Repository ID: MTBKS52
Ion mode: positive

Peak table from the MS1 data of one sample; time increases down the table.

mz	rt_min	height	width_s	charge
842.107	4.43	1.4e1	6	-
177.054	4.43	1.1e1	6	-
802.161	4.43	1.0e1	3	-
566.149	4.46	1.1e1	6	-
155.003	4.47	3.5e1	4	-
359.168	4.47	8.1e0	3	-
468.241	4.47	2.9e1	3	-
611.157	4.47	2.4e1	4	-
737.072	4.49	3.2e1	3	-
771.217	4.50	2.9e1	3	-
112.015	4.52	1.4e1	4	-
211.098	4.52	7.1e0	4	-
186.961	4.53	2.9e1	5	-
145.934	4.53	1.0e1	6	-
577.158	4.55	3.0e1	4	-
100.510	4.55	1.1e1	5	-
184.990	4.56	4.1e0	4	-
112.017	4.57	2.4e1	4	-
788.229	4.58	1.8e1	3	-
111.983	4.58	1.6e1	7	-
102.094	4.60	2.8e1	50	-
115.967	4.60	1.8e1	9	-
611.166	4.60	1.4e1	4	-
577.150	4.62	3.7e1	4	1
223.139	4.63	1.8e1	3	-
185.984	4.63	1.5e1	8	-
139.994	4.63	9.1e0	6	-
577.163	4.64	3.2e1	4	-
590.104	4.64	1.2e1	4	-
340.077	4.65	2.6e1	5	-
185.971	4.65	1.1e1	8	-
114.973	4.65	1.0e1	6	-
565.162	4.66	1.4e1	3	-
609.179	4.67	3.1e1	4	-
126.960	4.68	4.1e0	4	-
447.136	4.68	2.7e1	3	-
540.236	4.68	2.4e1	4	-
289.996	4.68	2.3e1	5	-
360.158	4.69	4.0e1	4	-
201.010	4.69	2.3e1	3	-
